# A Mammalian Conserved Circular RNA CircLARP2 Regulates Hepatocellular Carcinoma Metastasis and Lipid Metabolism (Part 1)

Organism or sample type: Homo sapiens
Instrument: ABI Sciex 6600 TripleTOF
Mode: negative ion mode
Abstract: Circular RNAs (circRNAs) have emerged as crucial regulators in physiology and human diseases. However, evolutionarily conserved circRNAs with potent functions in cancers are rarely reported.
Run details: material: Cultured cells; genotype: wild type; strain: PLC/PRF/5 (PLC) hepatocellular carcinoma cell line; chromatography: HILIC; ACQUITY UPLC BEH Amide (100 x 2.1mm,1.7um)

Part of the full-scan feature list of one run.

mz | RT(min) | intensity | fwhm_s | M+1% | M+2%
288.9593 | 3.85 | 1.6e3 | 5 | - | -
331.0917 | 3.85 | 1.6e3 | 5 | - | -
570.2825 | 3.85 | 1.2e3 | 6 | - | -
372.0863 | 3.85 | 1.2e3 | 4 | - | -
300.1901 | 3.85 | 1.1e3 | 7 | - | -
819.4683 | 3.86 | 4.1e3 | 5 | 42 | -
333.0068 | 3.86 | 3.5e3 | 3 | 10 | -
568.2740 | 3.86 | 3.2e3 | 5 | - | -
368.0361 | 3.86 | 1.3e3 | 3 | 29 | -
111.0196 | 3.88 | 9.1e3 | 6 | - | -
820.4661 | 3.88 | 1.6e3 | 7 | - | -
248.0835 | 3.89 | 8.2e3 | 5 | - | -
155.0095 | 3.89 | 5.3e3 | 7 | 12 | -
151.0614 | 3.89 | 4.9e3 | 5 | 10 | -
546.2835 | 3.89 | 1.6e3 | 6 | 27 | -
300.1581 | 3.89 | 1.6e3 | 5 | - | -
157.1235 | 3.90 | 3.5e3 | 35 | 16 | -
600.3235 | 3.90 | 2.1e3 | 4 | - | -
271.0516 | 3.90 | 1.5e3 | 4 | - | -
147.0658 | 3.90 | 1.5e3 | 3 | - | -
200.0647 | 3.90 | 1.4e3 | 5 | - | -
385.2094 | 3.90 | 1.1e3 | 5 | - | -
199.8051 | 3.91 | 4.3e3 | 14 | - | -
103.0393 | 3.91 | 2.4e3 | 10 | - | -
255.0329 | 3.91 | 1.2e3 | 10 | - | -
597.3068 | 3.92 | 5.4e3 | 3 | 31 | -
277.0859 | 3.92 | 2.5e3 | 3 | - | -
144.1025 | 3.92 | 2.0e3 | 7 | - | -
243.0637 | 3.92 | 1.6e3 | 5 | - | -
651.3479 | 3.92 | 1.3e3 | 5 | - | -
352.1090 | 3.94 | 1.2e3 | 5 | - | -
255.8191 | 3.94 | 1.1e3 | 11 | - | -
330.1666 | 3.95 | 2.5e3 | 8 | 19 | -
202.0696 | 3.95 | 2.2e3 | 5 | - | -
180.0528 | 3.95 | 1.5e3 | 5 | - | -
312.0487 | 3.95 | 1.3e3 | 5 | - | -
250.0805 | 3.95 | 1.3e3 | 5 | - | -
199.0728 | 3.96 | 6.3e3 | 6 | - | -
201.0558 | 3.96 | 5.7e3 | 7 | - | -
254.0899 | 3.96 | 4.9e3 | 5 | 14 | -
248.0808 | 3.96 | 3.2e3 | 4 | - | -
496.2675 | 3.96 | 3.1e3 | 4 | 19 | -
625.3377 | 3.96 | 2.9e3 | 5 | 31 | -
103.0411 | 3.96 | 2.3e3 | 4 | - | -
73.0293 | 3.96 | 2.1e3 | 10 | - | -
200.0601 | 3.96 | 1.6e3 | 5 | - | -
219.8453 | 3.96 | 1.5e3 | 10 | - | -
279.0718 | 3.96 | 1.3e3 | 3 | - | -
171.0276 | 3.96 | 1.1e3 | 10 | - | -
189.0398 | 3.98 | 6.0e3 | 5 | - | -
217.0023 | 3.98 | 4.4e3 | 18 | - | -
215.1026 | 3.98 | 3.9e3 | 5 | - | -
643.2932 | 3.98 | 2.0e3 | 3 | 36 | -
300.1945 | 3.98 | 1.8e3 | 5 | - | -
494.2540 | 3.98 | 1.7e3 | 5 | 30 | -
129.0189 | 3.98 | 1.1e3 | 5 | - | -
188.0924 | 3.99 | 1.9e3 | 4 | - | -
609.3073 | 3.99 | 1.8e3 | 4 | - | -
611.3164 | 3.99 | 1.5e3 | 4 | - | -
121.0288 | 4.00 | 5.2e3 | 7 | 10 | -
674.3882 | 4.00 | 1.4e3 | 4 | 46 | -
291.1022 | 4.00 | 1.4e3 | 6 | - | -
371.2263 | 4.00 | 1.1e3 | 6 | - | -
192.0524 | 4.01 | 6.3e3 | 10 | - | -
165.0191 | 4.01 | 5.1e3 | 4 | - | -
657.2802 | 4.01 | 2.9e3 | 5 | 30 | -
91.0235 | 4.01 | 2.7e3 | 4 | - | -
278.0212 | 4.01 | 1.6e3 | 5 | - | -
500.2719 | 4.01 | 1.1e3 | 6 | - | -
227.1037 | 4.02 | 6.0e3 | 4 | 15 | -
526.1651 | 4.02 | 4.8e3 | 6 | - | -
595.2918 | 4.02 | 3.1e3 | 5 | 28 | -
294.0361 | 4.02 | 2.1e3 | 11 | - | -
655.2711 | 4.02 | 1.6e3 | 5 | 30 | -
305.0448 | 4.02 | 1.4e3 | 5 | - | -
513.2853 | 4.02 | 1.3e3 | 4 | - | -
257.8175 | 4.04 | 1.3e3 | 6 | - | -
585.3060 | 4.05 | 2.1e3 | 4 | - | -
98.0246 | 4.05 | 1.2e3 | 24 | - | -
277.0747 | 4.06 | 6.3e3 | 6 | - | -
141.0162 | 4.06 | 4.1e3 | 16 | 7 | -
201.1243 | 4.06 | 1.2e3 | 4 | - | -
571.2911 | 4.07 | 1.0e4 | 3 | 25 | 7
276.0776 | 4.07 | 1.5e3 | 7 | - | -
215.0337 | 4.08 | 5.1e3 | 12 | 8 | -
530.2864 | 4.08 | 2.0e3 | 7 | 33 | -
586.3462 | 4.08 | 1.6e3 | 3 | - | -
534.2667 | 4.08 | 1.2e3 | 4 | - | -
371.2312 | 4.10 | 3.7e3 | 4 | 29 | -
87.0444 | 4.10 | 1.9e3 | 8 | - | -
171.1382 | 4.10 | 1.6e3 | 21 | - | -
414.0900 | 4.11 | 2.8e3 | 5 | 23 | -
352.1371 | 4.11 | 2.5e3 | 5 | - | -
317.1016 | 4.11 | 2.1e3 | 6 | - | -
222.0310 | 4.11 | 1.6e3 | 5 | - | -
149.0502 | 4.11 | 1.3e3 | 5 | - | -
360.0367 | 4.11 | 1.2e3 | 5 | - | -
162.0264 | 4.11 | 1.1e3 | 5 | - | -
231.1336 | 4.12 | 9.5e3 | 7 | 20 | -
246.0745 | 4.12 | 4.7e3 | 7 | - | -
